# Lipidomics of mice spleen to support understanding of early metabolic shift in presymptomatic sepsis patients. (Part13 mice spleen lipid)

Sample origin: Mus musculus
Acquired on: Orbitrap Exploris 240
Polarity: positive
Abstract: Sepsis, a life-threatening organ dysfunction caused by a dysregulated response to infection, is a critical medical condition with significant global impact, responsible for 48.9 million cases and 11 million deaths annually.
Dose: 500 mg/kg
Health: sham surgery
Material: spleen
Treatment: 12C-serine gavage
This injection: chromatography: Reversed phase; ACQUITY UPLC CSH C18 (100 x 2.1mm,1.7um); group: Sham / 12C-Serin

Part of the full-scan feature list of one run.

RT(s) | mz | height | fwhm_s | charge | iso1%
49 | 357.023 | 3.8e5 | 3 | - | -
49 | 317.130 | 3.4e5 | 3 | - | -
49 | 495.304 | 2.7e5 | 3 | - | -
49 | 405.274 | 2.6e5 | 6 | 2 | 66
49 | 405.524 | 2.5e5 | 5 | - | -
50 | 288.290 | 8.1e5 | 5 | 1 | 19
50 | 809.540 | 4.1e5 | 5 | - | -
50 | 755.469 | 3.5e5 | 4 | 1 | 47
50 | 381.120 | 2.6e5 | 3 | - | -
50 | 301.285 | 2.3e5 | 3 | - | -
51 | 472.306 | 8.3e5 | 3 | 1 | 36
51 | 335.133 | 6.4e5 | 5 | 1 | 18
51 | 471.340 | 2.8e5 | 5 | - | -
51 | 407.136 | 2.0e5 | 5 | - | -
51 | 288.253 | 1.8e6 | 3 | 1 | 16
51 | 836.594 | 4.2e5 | 5 | 1 | 58
51 | 449.327 | 4.0e5 | 5 | 2 | 44
51 | 399.217 | 3.8e5 | 4 | 1 | 34
51 | 253.180 | 3.2e5 | 3 | - | -
51 | 880.621 | 2.2e5 | 5 | 1 | 51
51 | 203.143 | 1.8e5 | 3 | - | -
52 | 533.286 | 6.9e5 | 5 | 1 | 28
52 | 307.032 | 6.7e5 | 4 | - | -
52 | 452.322 | 6.0e5 | 3 | - | -
52 | 477.223 | 3.8e5 | 5 | - | -
52 | 309.030 | 3.5e5 | 4 | - | -
52 | 437.374 | 3.0e5 | 3 | - | -
52 | 505.254 | 2.7e5 | 4 | - | -
52 | 348.059 | 2.5e5 | 3 | - | -
52 | 551.136 | 2.4e5 | 2 | - | -
52 | 558.422 | 2.0e5 | 5 | - | -
52 | 579.042 | 2.0e5 | 9 | 3 | 65
53 | 567.364 | 1.5e6 | 4 | 1 | 29
53 | 414.228 | 9.0e5 | 3 | 1 | 35
53 | 792.568 | 7.7e5 | 5 | 1 | 41
53 | 460.197 | 5.7e5 | 4 | 1 | 29
53 | 339.153 | 5.6e5 | 7 | 1 | 25
53 | 283.126 | 5.5e5 | 5 | 1 | 22
53 | 225.043 | 5.3e5 | 5 | - | -
53 | 304.300 | 4.7e5 | 5 | 1 | 26
53 | 434.032 | 4.2e5 | 9 | - | -
53 | 442.259 | 3.9e5 | 3 | 1 | 24
53 | 225.061 | 3.5e5 | 4 | - | -
53 | 427.314 | 3.0e5 | 5 | 2 | 53
53 | 405.301 | 2.1e5 | 5 | 2 | 59
53 | 227.022 | 1.8e5 | 3 | - | -
53 | 641.898 | 1.7e5 | 7 | - | -
53 | 748.542 | 1.2e6 | 5 | 1 | 46
53 | 297.082 | 1.0e6 | 5 | 1 | 22
53 | 224.063 | 4.5e5 | 4 | - | -
53 | 337.075 | 4.5e5 | 4 | 1 | 19
53 | 492.251 | 3.5e5 | 3 | 1 | 20
53 | 331.217 | 2.9e5 | 4 | - | -
53 | 251.128 | 2.8e5 | 3 | - | -
53 | 642.400 | 2.4e5 | 5 | 1 | 32
53 | 848.515 | 2.1e5 | 7 | 1 | 49
53 | 399.045 | 1.7e5 | 3 | - | -
54 | 704.516 | 1.7e6 | 5 | 1 | 37
54 | 516.332 | 9.8e5 | 4 | - | -
54 | 578.040 | 8.9e5 | 10 | 3 | 101
54 | 450.204 | 8.7e5 | 3 | 1 | 22
54 | 478.236 | 7.2e5 | 3 | 1 | 39
54 | 866.555 | 6.3e5 | 10 | 2 | 105
54 | 530.348 | 4.5e5 | 4 | 1 | 37
54 | 433.781 | 2.7e5 | 8 | - | -
54 | 430.259 | 2.5e5 | 4 | 1 | 39
54 | 458.290 | 2.5e5 | 4 | - | -
54 | 552.354 | 2.3e5 | 3 | 1 | 43
54 | 1279.778 | 2.2e5 | 7 | 1 | 62
54 | 542.324 | 2.1e5 | 3 | - | -
54 | 309.170 | 2.0e5 | 3 | - | -
54 | 428.281 | 2.0e5 | 3 | - | -
54 | 265.079 | 5.4e5 | 4 | 1 | 21
54 | 522.374 | 2.6e5 | 5 | 2 | 58
54 | 427.599 | 2.3e5 | 8 | - | -
54 | 329.222 | 1.8e5 | 4 | - | -
54 | 760.463 | 1.8e5 | 12 | 1 | 45
54 | 426.342 | 1.7e5 | 9 | - | -
55 | 500.361 | 3.6e5 | 5 | 2 | 56
55 | 381.254 | 2.1e5 | 3 | - | -
56 | 440.337 | 2.8e5 | 3 | - | -
56 | 350.173 | 5.9e5 | 3 | 1 | 14
56 | 384.192 | 5.1e5 | 4 | - | -
56 | 456.335 | 5.0e5 | 5 | 2 | 50
56 | 478.348 | 3.5e5 | 5 | 2 | 51
56 | 894.636 | 3.3e5 | 5 | 1 | 50
56 | 536.372 | 3.2e5 | 4 | 2 | 65
56 | 558.385 | 2.3e5 | 3 | 2 | 59
56 | 518.324 | 2.3e5 | 4 | 1 | 26
56 | 243.095 | 1.9e5 | 3 | - | -
57 | 514.358 | 4.3e5 | 4 | 2 | 53
57 | 310.235 | 3.0e5 | 4 | - | -
57 | 938.663 | 1.8e5 | 5 | 1 | 59
58 | 850.609 | 5.9e5 | 5 | 1 | 42
58 | 434.322 | 4.4e5 | 5 | 2 | 44
58 | 292.166 | 1.9e5 | 3 | - | -
58 | 597.375 | 1.8e5 | 10 | 2 | 78
58 | 806.584 | 9.4e5 | 5 | 1 | 49
58 | 470.332 | 7.5e5 | 4 | 2 | 59
58 | 492.346 | 6.1e5 | 4 | 2 | 50
58 | 302.305 | 4.1e5 | 3 | 1 | 20
58 | 412.309 | 3.7e5 | 4 | - | -
58 | 966.657 | 2.5e5 | 4 | 1 | 54
59 | 762.557 | 1.5e6 | 5 | 1 | 40
59 | 922.630 | 5.0e5 | 4 | 1 | 52
59 | 372.311 | 2.8e5 | 5 | 1 | 24
59 | 457.252 | 2.5e5 | 3 | - | -
60 | 396.332 | 1.9e6 | 9 | 1 | 23
60 | 878.605 | 9.3e5 | 4 | 1 | 45
60 | 503.114 | 7.9e5 | 5 | 1 | 33
60 | 448.319 | 7.0e5 | 5 | 2 | 44
60 | 379.306 | 6.2e5 | 5 | 1 | 17
60 | 452.395 | 2.6e5 | 9 | - | -
60 | 565.036 | 2.4e5 | 5 | 1 | 37
60 | 269.247 | 1.8e5 | 4 | - | -
60 | 494.324 | 1.7e6 | 6 | 1 | 23
60 | 834.578 | 1.7e6 | 4 | 1 | 46
60 | 442.295 | 1.1e6 | 3 | 1 | 29
60 | 425.775 | 6.3e5 | 6 | 2 | 55
60 | 369.206 | 4.6e5 | 3 | 1 | 27
60 | 468.308 | 2.9e5 | 7 | - | -
60 | 426.306 | 2.9e5 | 5 | 2 | 47
60 | 305.168 | 2.8e5 | 4 | - | -
61 | 335.279 | 1.3e6 | 9 | 1 | 22
61 | 352.306 | 5.3e5 | 9 | 1 | 25
61 | 285.161 | 2.5e5 | 3 | - | -
61 | 351.243 | 2.4e5 | 4 | - | -
61 | 229.099 | 2.1e5 | 3 | - | -
61 | 380.337 | 1.8e5 | 12 | - | -
61 | 375.096 | 1.7e5 | 5 | - | -
62 | 633.351 | 4.7e5 | 4 | 1 | 32
62 | 782.985 | 4.0e5 | 7 | - | -
62 | 850.543 | 1.3e6 | 7 | 1 | 49
62 | 521.657 | 5.4e5 | 6 | 3 | 81
62 | 416.337 | 4.5e5 | 3 | 1 | 34
62 | 430.404 | 3.3e5 | 3 | - | -
62 | 277.216 | 3.1e5 | 3 | - | -
62 | 355.203 | 2.8e5 | 3 | - | -
62 | 507.369 | 2.4e5 | 6 | - | -
63 | 355.284 | 1.1e6 | 11 | 1 | 23
63 | 418.353 | 4.5e5 | 3 | - | -
63 | 566.322 | 3.1e5 | 4 | - | -
63 | 408.368 | 2.9e5 | 10 | - | -
63 | 515.261 | 2.7e5 | 4 | - | -
63 | 463.343 | 2.6e5 | 7 | 2 | 55
63 | 398.326 | 2.3e5 | 4 | - | -
63 | 446.384 | 2.2e5 | 10 | - | -
63 | 228.269 | 2.2e5 | 4 | - | -
63 | 783.486 | 1.9e5 | 12 | - | -
64 | 781.982 | 7.9e5 | 12 | 2 | 94
64 | 441.330 | 2.8e5 | 5 | 2 | 39
64 | 908.651 | 2.1e5 | 6 | - | -
64 | 738.964 | 2.0e5 | 5 | 2 | 78
64 | 202.078 | 2.0e6 | 6 | 1 | 10
64 | 225.061 | 1.8e6 | 4 | - | -
64 | 355.070 | 1.7e6 | 3 | 1 | 34
64 | 301.058 | 1.3e6 | 4 | 1 | 11
64 | 227.022 | 7.7e5 | 3 | - | -
64 | 282.050 | 5.9e5 | 4 | - | -
64 | 448.186 | 5.4e5 | 3 | - | -
64 | 283.048 | 5.0e5 | 3 | - | -
64 | 203.086 | 4.2e5 | 6 | - | -
64 | 226.042 | 3.6e5 | 5 | - | -
64 | 406.138 | 3.3e5 | 3 | - | -
64 | 420.154 | 3.2e5 | 4 | - | -
64 | 485.356 | 3.1e5 | 6 | - | -
64 | 227.040 | 3.0e5 | 4 | - | -
64 | 322.078 | 2.8e5 | 4 | - | -
64 | 283.030 | 2.8e5 | 3 | - | -
64 | 341.109 | 2.3e5 | 3 | - | -
64 | 229.001 | 2.2e5 | 3 | - | -
64 | 250.038 | 2.2e5 | 4 | - | -
64 | 505.078 | 2.0e5 | 8 | - | -
64 | 996.601 | 1.9e5 | 7 | - | -
64 | 635.091 | 1.8e5 | 5 | - | -
64 | 393.106 | 1.8e5 | 3 | - | -
65 | 554.288 | 2.0e6 | 3 | 1 | 31
65 | 570.357 | 1.2e6 | 3 | 1 | 34
65 | 248.059 | 8.4e5 | 4 | - | -
65 | 672.767 | 5.8e5 | 8 | 3 | 79
65 | 207.032 | 5.3e5 | 3 | - | -
65 | 864.626 | 3.1e5 | 5 | 1 | 50
65 | 369.200 | 3.1e5 | 3 | - | -
65 | 549.044 | 2.2e5 | 3 | - | -
65 | 478.177 | 2.2e5 | 3 | - | -
66 | 572.335 | 6.2e5 | 3 | 1 | 25
66 | 776.573 | 6.1e5 | 6 | 1 | 57
66 | 233.190 | 5.4e5 | 4 | - | -
66 | 820.599 | 4.8e5 | 5 | 1 | 38
66 | 476.337 | 3.5e5 | 3 | - | -
66 | 504.827 | 2.7e5 | 10 | - | -
66 | 443.237 | 2.5e5 | 3 | - | -
66 | 1008.648 | 2.5e5 | 7 | 2 | 73
66 | 306.181 | 2.1e5 | 3 | - | -
66 | 419.317 | 2.0e5 | 7 | 2 | 65
66 | 620.358 | 1.3e6 | 4 | 1 | 47
66 | 564.296 | 1.2e6 | 3 | 1 | 33
66 | 442.352 | 5.2e5 | 4 | 1 | 27
66 | 592.327 | 3.8e5 | 5 | 1 | 40
66 | 547.269 | 3.5e5 | 3 | 1 | 33
66 | 504.576 | 3.0e5 | 8 | - | -
67 | 732.547 | 8.4e5 | 5 | 1 | 38
67 | 672.434 | 3.9e5 | 9 | 1 | 55
67 | 316.321 | 2.7e5 | 4 | - | -
67 | 332.331 | 2.4e5 | 4 | - | -
67 | 438.081 | 2.1e5 | 7 | - | -
68 | 424.342 | 1.7e6 | 4 | 1 | 28
68 | 291.253 | 7.1e5 | 4 | 1 | 19
68 | 335.133 | 5.3e5 | 4 | 1 | 23
68 | 528.309 | 4.8e5 | 3 | 1 | 27
68 | 478.293 | 4.5e5 | 3 | 1 | 26
68 | 397.054 | 3.4e5 | 6 | - | -
68 | 1008.145 | 2.4e5 | 9 | - | -
68 | 466.410 | 2.1e5 | 4 | - | -
68 | 399.053 | 1.8e5 | 7 | - | -
68 | 688.521 | 1.1e6 | 5 | 1 | 38
68 | 393.321 | 6.2e5 | 5 | 1 | 16
68 | 384.347 | 3.3e5 | 3 | 1 | 24
69 | 644.495 | 9.8e5 | 6 | 1 | 36
69 | 482.324 | 3.6e5 | 4 | - | -
69 | 394.352 | 3.0e5 | 6 | 1 | 24
69 | 422.384 | 3.0e5 | 5 | 1 | 28
69 | 547.316 | 1.8e5 | 4 | - | -
70 | 349.295 | 1.5e6 | 5 | 1 | 22
70 | 366.321 | 8.3e5 | 5 | 1 | 25
70 | 438.343 | 1.4e6 | 3 | 1 | 25
70 | 600.468 | 1.2e6 | 5 | 1 | 31
70 | 395.277 | 5.1e5 | 6 | 1 | 23
70 | 418.353 | 5.0e5 | 6 | 1 | 28
70 | 373.295 | 2.6e5 | 6 | 1 | 27
70 | 466.374 | 1.9e5 | 4 | 1 | 30
70 | 432.368 | 1.7e5 | 6 | - | -
71 | 546.356 | 1.7e6 | 4 | 1 | 30
71 | 556.304 | 5.1e5 | 3 | 1 | 34
71 | 567.364 | 2.4e5 | 7 | - | -
71 | 494.405 | 1.7e5 | 3 | - | -
72 | 305.269 | 7.9e5 | 5 | 1 | 18
72 | 378.358 | 1.7e5 | 5 | 1 | 28
72 | 556.442 | 1.0e6 | 6 | 1 | 32
72 | 394.316 | 3.3e5 | 4 | - | -
72 | 377.290 | 2.9e5 | 3 | 1 | 24
73 | 227.201 | 1.8e5 | 6 | - | -
74 | 512.416 | 1.1e6 | 6 | 1 | 32
74 | 356.389 | 2.4e5 | 4 | 1 | 20
74 | 606.379 | 2.0e5 | 4 | 1 | 42
74 | 282.279 | 2.0e6 | 3 | 1 | 20
74 | 300.290 | 1.2e6 | 3 | 1 | 18
74 | 450.358 | 3.2e5 | 4 | 1 | 36
74 | 790.589 | 2.2e5 | 9 | 1 | 45
75 | 415.073 | 4.2e5 | 4 | 1 | 38
75 | 746.562 | 3.0e5 | 8 | 1 | 40
75 | 776.573 | 2.9e5 | 5 | 1 | 45
76 | 468.390 | 1.0e6 | 7 | 1 | 25
76 | 359.125 | 4.1e5 | 6 | 1 | 21
76 | 415.187 | 2.3e5 | 6 | - | -
76 | 732.547 | 4.9e5 | 4 | 1 | 38
76 | 616.050 | 4.0e5 | 13 | 3 | 113
76 | 923.571 | 3.3e5 | 13 | 2 | 103
76 | 386.282 | 1.7e5 | 3 | - | -
77 | 702.536 | 3.7e5 | 9 | 1 | 35
77 | 424.363 | 8.5e5 | 6 | 1 | 26
77 | 688.521 | 7.7e5 | 4 | 1 | 45
77 | 284.331 | 6.5e5 | 5 | 1 | 21
77 | 548.386 | 5.6e5 | 5 | 1 | 33
77 | 492.324 | 3.4e5 | 4 | 1 | 34
77 | 407.337 | 1.8e5 | 7 | - | -
77 | 341.247 | 1.7e5 | 5 | 1 | 29
78 | 572.371 | 1.3e6 | 5 | 1 | 31
78 | 658.510 | 4.0e5 | 12 | 1 | 37
78 | 475.297 | 3.5e5 | 4 | 1 | 40
78 | 621.476 | 2.3e5 | 5 | 1 | 32
79 | 370.295 | 2.4e5 | 4 | 1 | 29
79 | 460.297 | 2.0e5 | 5 | - | -
79 | 644.495 | 1.2e6 | 4 | 1 | 39
79 | 298.347 | 9.9e5 | 3 | 1 | 23
79 | 363.310 | 5.7e5 | 6 | 1 | 20
79 | 380.337 | 3.5e5 | 7 | 1 | 30
80 | 614.484 | 4.5e5 | 12 | 1 | 39
80 | 524.334 | 1.9e5 | 5 | - | -
81 | 600.468 | 1.7e6 | 4 | 1 | 35
81 | 570.458 | 5.6e5 | 10 | 1 | 32
81 | 580.292 | 3.3e5 | 4 | 1 | 25
81 | 466.142 | 2.9e5 | 3 | 1 | 39
81 | 431.104 | 2.4e5 | 3 | - | -
81 | 634.292 | 2.2e5 | 3 | - | -
81 | 317.248 | 1.0e6 | 4 | 1 | 26
81 | 518.322 | 8.1e5 | 4 | 1 | 28
81 | 357.240 | 5.3e5 | 5 | 1 | 20
81 | 302.305 | 4.8e5 | 4 | 1 | 20
81 | 285.221 | 3.7e5 | 4 | 1 | 21
81 | 319.284 | 3.5e5 | 5 | 1 | 22
81 | 311.294 | 1.8e5 | 3 | - | -
81 | 389.397 | 1.7e5 | 35 | - | -
82 | 476.373 | 4.0e5 | 4 | 1 | 38
82 | 309.242 | 1.9e5 | 5 | - | -
83 | 530.324 | 7.6e5 | 3 | 1 | 35
83 | 449.079 | 2.9e5 | 3 | - | -
83 | 251.047 | 2.6e5 | 3 | - | -
83 | 431.068 | 2.3e5 | 7 | - | -
84 | 526.431 | 8.0e5 | 8 | - | -
84 | 402.358 | 4.8e5 | 4 | - | -
85 | 270.316 | 1.4e6 | 4 | - | -
85 | 528.392 | 1.3e6 | 4 | - | -
85 | 454.293 | 1.3e6 | 4 | 1 | 33
85 | 283.048 | 8.2e5 | 5 | - | -
85 | 226.042 | 7.5e5 | 3 | - | -
85 | 482.405 | 6.2e5 | 8 | 1 | 29
85 | 219.174 | 4.3e5 | 4 | - | -
85 | 282.905 | 4.1e5 | 71 | - | -
85 | 552.196 | 3.3e5 | 5 | - | -
85 | 232.928 | 2.7e5 | 7 | - | -
85 | 396.332 | 2.6e5 | 5 | - | -
85 | 242.121 | 1.9e5 | 38 | - | -
85 | 248.059 | 1.6e6 | 4 | - | -
85 | 227.022 | 1.6e6 | 4 | - | -
85 | 207.033 | 8.5e5 | 5 | - | -
85 | 322.078 | 6.7e5 | 3 | - | -
85 | 341.108 | 6.1e5 | 4 | - | -
85 | 227.040 | 4.7e5 | 4 | - | -
85 | 229.001 | 4.5e5 | 4 | - | -
85 | 250.038 | 4.4e5 | 3 | - | -
85 | 489.128 | 3.4e5 | 5 | - | -
85 | 462.147 | 3.4e5 | 4 | - | -
85 | 524.165 | 3.3e5 | 4 | - | -
85 | 551.382 | 3.0e5 | 6 | - | -
85 | 594.376 | 2.9e5 | 8 | - | -
85 | 285.010 | 2.8e5 | 5 | - | -
85 | 529.119 | 2.6e5 | 5 | - | -
85 | 228.022 | 2.2e5 | 5 | - | -
86 | 494.173 | 1.3e6 | 5 | - | -
86 | 203.086 | 1.1e6 | 4 | - | -
86 | 449.115 | 8.8e5 | 4 | - | -
86 | 375.096 | 7.4e5 | 4 | - | -
86 | 495.174 | 7.3e5 | 4 | 1 | 40
86 | 283.030 | 6.4e5 | 3 | - | -
86 | 639.038 | 4.1e5 | 4 | - | -
86 | 227.450 | 3.6e5 | 4 | - | -
86 | 553.196 | 3.4e5 | 3 | - | -
86 | 241.074 | 3.1e5 | 3 | - | -
86 | 424.288 | 2.8e5 | 4 | - | -
86 | 397.201 | 2.7e5 | 4 | - | -
86 | 584.473 | 2.2e5 | 11 | - | -
87 | 576.332 | 1.4e6 | 4 | 1 | 45
87 | 282.051 | 8.7e5 | 5 | - | -
87 | 558.319 | 8.0e5 | 4 | - | -
87 | 590.348 | 6.2e5 | 5 | 1 | 36
87 | 632.394 | 3.7e5 | 2 | - | -
87 | 623.064 | 2.8e5 | 5 | - | -
87 | 399.310 | 7.4e5 | 4 | - | -
87 | 357.300 | 5.6e5 | 3 | - | -
87 | 439.303 | 3.6e5 | 5 | - | -
87 | 490.410 | 3.4e5 | 3 | - | -
87 | 417.321 | 3.3e5 | 3 | - | -
88 | 636.424 | 5.1e5 | 6 | 1 | 41
88 | 438.379 | 5.0e5 | 9 | 1 | 32
88 | 480.426 | 2.8e5 | 3 | - | -
88 | 462.379 | 2.1e5 | 4 | - | -
88 | 488.301 | 2.0e5 | 15 | - | -
89 | 487.353 | 1.0e6 | 4 | 1 | 29
89 | 407.337 | 6.6e5 | 3 | - | -
89 | 336.326 | 3.0e5 | 3 | - | -
89 | 452.394 | 2.6e5 | 4 | - | -
89 | 304.300 | 2.1e5 | 31 | - | -
89 | 480.309 | 7.7e5 | 5 | 1 | 33
89 | 394.353 | 2.1e5 | 15 | 1 | 20
90 | 452.374 | 1.0e6 | 5 | 1 | 31
91 | 363.311 | 2.0e6 | 4 | 1 | 23
91 | 380.337 | 1.6e6 | 3 | 1 | 20
91 | 436.400 | 5.3e5 | 3 | 1 | 26
91 | 686.574 | 5.2e5 | 3 | 1 | 50
91 | 387.205 | 4.4e5 | 3 | 1 | 17
91 | 408.368 | 2.7e5 | 5 | 1 | 22
91 | 287.158 | 2.3e5 | 4 | - | -
91 | 314.305 | 1.8e5 | 3 | - | -
91 | 548.371 | 9.5e5 | 5 | 1 | 31
91 | 523.097 | 5.1e5 | 4 | 1 | 44
91 | 540.124 | 3.4e5 | 3 | 1 | 48
91 | 480.344 | 3.3e5 | 5 | 1 | 32
91 | 352.321 | 3.1e5 | 4 | 1 | 27
91 | 377.326 | 2.8e5 | 8 | 1 | 23
91 | 324.290 | 2.7e5 | 3 | 1 | 25
93 | 319.284 | 1.7e6 | 3 | 1 | 19
93 | 412.379 | 7.9e5 | 4 | 1 | 27
93 | 336.311 | 4.6e5 | 3 | 1 | 20
93 | 364.342 | 2.0e5 | 4 | - | -
94 | 392.374 | 3.5e5 | 4 | 1 | 23
94 | 414.358 | 2.5e5 | 5 | 1 | 28
95 | 654.332 | 1.9e6 | 3 | 1 | 39
95 | 710.395 | 9.3e5 | 3 | 1 | 45
95 | 637.305 | 5.6e5 | 3 | 1 | 34
95 | 682.364 | 5.5e5 | 4 | 1 | 36
95 | 333.300 | 2.8e5 | 12 | 1 | 19
95 | 482.361 | 6.2e5 | 5 | 1 | 28
95 | 710.443 | 1.9e5 | 9 | 3 | 148
96 | 510.356 | 4.6e5 | 5 | 1 | 31
96 | 275.258 | 2.5e5 | 3 | - | -
97 | 438.298 | 1.1e6 | 4 | 1 | 24
100 | 508.376 | 8.8e5 | 5 | 1 | 28
100 | 532.421 | 6.8e5 | 4 | 1 | 32
100 | 504.390 | 6.5e5 | 4 | 1 | 35
